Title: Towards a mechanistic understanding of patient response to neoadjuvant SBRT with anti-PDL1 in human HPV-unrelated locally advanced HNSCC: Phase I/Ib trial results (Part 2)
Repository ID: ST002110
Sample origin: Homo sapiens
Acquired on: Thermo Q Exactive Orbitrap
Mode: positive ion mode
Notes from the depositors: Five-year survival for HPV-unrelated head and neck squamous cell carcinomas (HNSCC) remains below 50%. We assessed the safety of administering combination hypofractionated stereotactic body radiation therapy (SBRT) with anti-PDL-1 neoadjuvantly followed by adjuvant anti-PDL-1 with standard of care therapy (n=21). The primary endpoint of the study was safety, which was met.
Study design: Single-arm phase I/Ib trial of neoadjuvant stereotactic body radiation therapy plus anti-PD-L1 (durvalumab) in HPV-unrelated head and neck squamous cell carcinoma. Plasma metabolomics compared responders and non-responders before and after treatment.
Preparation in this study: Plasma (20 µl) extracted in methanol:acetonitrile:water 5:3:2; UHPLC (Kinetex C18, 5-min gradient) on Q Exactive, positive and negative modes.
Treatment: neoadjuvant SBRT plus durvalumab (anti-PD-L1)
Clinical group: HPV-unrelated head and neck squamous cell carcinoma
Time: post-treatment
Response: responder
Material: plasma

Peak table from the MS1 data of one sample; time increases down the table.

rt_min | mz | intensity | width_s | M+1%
3.64 | 120.056 | 1.1e4 | 3 | -
3.64 | 100.039 | 6.6e3 | 5 | -
3.64 | 76.039 | 3.9e3 | 9 | -
3.64 | 87.055 | 3.7e3 | 3 | -
3.64 | 141.066 | 3.2e3 | 4 | -
3.64 | 254.247 | 3.0e3 | 13 | -
3.64 | 155.118 | 2.7e3 | 11 | -
3.64 | 199.015 | 2.6e3 | 11 | -
3.64 | 85.067 | 1.9e3 | 5 | -
3.64 | 129.102 | 1.8e3 | 3 | -
3.64 | 167.999 | 1.8e3 | 6 | -
3.64 | 185.988 | 1.8e3 | 8 | -
3.65 | 794.061 | 4.1e3 | 9 | -
3.65 | 813.615 | 2.6e3 | 11 | -
3.65 | 796.076 | 2.3e3 | 4 | -
3.65 | 744.585 | 1.5e3 | 6 | -
3.66 | 770.062 | 5.4e3 | 13 | -
3.66 | 195.993 | 3.6e3 | 11 | -
3.66 | 783.068 | 2.8e3 | 9 | -
3.66 | 748.526 | 2.6e3 | 9 | -
3.66 | 198.017 | 2.3e3 | 7 | -
3.66 | 771.570 | 1.9e3 | 3 | -
3.66 | 142.986 | 1.6e3 | 5 | -
3.66 | 100.011 | 1.6e3 | 5 | -
3.66 | 208.020 | 1.6e3 | 4 | -
3.66 | 785.513 | 1.5e3 | 4 | -
3.67 | 111.020 | 6.3e4 | 20 | -
3.67 | 135.084 | 4.3e3 | 13 | -
3.67 | 767.541 | 2.6e3 | 8 | -
3.67 | 112.519 | 2.3e3 | 7 | -
3.67 | 103.095 | 1.8e3 | 5 | -
3.68 | 538.519 | 3.3e3 | 6 | -
3.68 | 137.107 | 1.6e3 | 4 | -
3.68 | 375.214 | 2.8e3 | 8 | -
3.68 | 125.107 | 2.2e3 | 23 | -
3.69 | 637.762 | 3.1e3 | 10 | -
3.70 | 560.501 | 5.2e3 | 4 | -
3.70 | 607.252 | 5.2e3 | 3 | -
3.70 | 897.471 | 4.4e3 | 2 | -
3.70 | 741.527 | 3.4e3 | 8 | -
3.70 | 816.587 | 2.9e3 | 10 | -
3.70 | 438.379 | 2.4e3 | 7 | -
3.70 | 443.334 | 2.0e3 | 4 | -
3.70 | 823.543 | 1.8e3 | 4 | -
3.71 | 140.082 | 4.0e4 | 3 | -
3.71 | 585.270 | 3.9e4 | 2 | 40
3.71 | 99.055 | 2.2e4 | 3 | -
3.71 | 629.234 | 1.2e4 | 3 | 38
3.71 | 71.060 | 1.0e4 | 3 | -
3.71 | 163.001 | 7.8e3 | 7 | -
3.71 | 181.930 | 7.7e3 | 4 | -
3.71 | 254.823 | 6.2e3 | 4 | -
3.71 | 106.001 | 4.6e3 | 7 | -
3.71 | 299.139 | 3.5e3 | 2 | -
3.71 | 258.817 | 3.4e3 | 4 | -
3.71 | 151.123 | 3.2e3 | 5 | -
3.71 | 809.530 | 1.9e3 | 5 | -
3.73 | 112.112 | 3.1e3 | 3 | -
3.74 | 124.087 | 3.1e5 | 17 | 6
3.74 | 74.096 | 3.1e5 | 5 | 4
3.74 | 121.974 | 9.7e4 | 5 | -
3.74 | 247.166 | 7.8e4 | 4 | 10
3.74 | 236.998 | 3.1e4 | 7 | -
3.74 | 121.966 | 3.0e4 | 4 | -
3.74 | 140.904 | 2.3e4 | 5 | -
3.74 | 198.862 | 1.8e4 | 4 | -
3.74 | 130.159 | 1.7e4 | 3 | -
3.74 | 196.865 | 1.7e4 | 4 | -
3.74 | 171.186 | 1.6e4 | 2 | -
3.74 | 306.819 | 1.6e4 | 3 | -
3.74 | 160.996 | 1.0e4 | 3 | -
3.74 | 256.820 | 8.9e3 | 4 | -
3.74 | 111.092 | 8.5e3 | 3 | -
3.74 | 248.056 | 8.5e3 | 2 | -
3.74 | 116.143 | 8.5e3 | 3 | -
3.74 | 171.943 | 8.1e3 | 2 | -
3.74 | 230.894 | 8.0e3 | 2 | -
3.74 | 342.868 | 6.6e3 | 2 | -
3.74 | 200.859 | 5.7e3 | 4 | -
3.74 | 210.978 | 4.9e3 | 2 | -
3.74 | 132.987 | 4.7e3 | 4 | -
3.74 | 87.092 | 4.6e3 | 2 | -
3.74 | 248.860 | 4.3e3 | 4 | -
3.74 | 314.779 | 4.0e3 | 4 | -
3.74 | 138.103 | 3.7e3 | 11 | -
3.74 | 80.948 | 4.3e5 | 5 | -
3.74 | 90.977 | 4.2e5 | 3 | -
3.74 | 780.551 | 3.0e5 | 2 | 53
3.74 | 226.951 | 2.2e5 | 2 | 3
3.74 | 158.964 | 2.0e5 | 3 | -
3.74 | 89.068 | 1.8e5 | 7 | 4
3.74 | 153.139 | 1.7e5 | 2 | 7
3.74 | 69.045 | 1.6e5 | 3 | 4
3.74 | 216.923 | 1.6e5 | 3 | -
3.74 | 88.112 | 1.5e5 | 3 | -
3.74 | 82.945 | 1.3e5 | 5 | -
3.74 | 132.003 | 1.1e5 | 3 | -
3.74 | 230.248 | 1.0e5 | 1 | -
3.74 | 150.128 | 9.4e4 | 2 | 11
3.74 | 304.299 | 9.0e4 | 1 | -
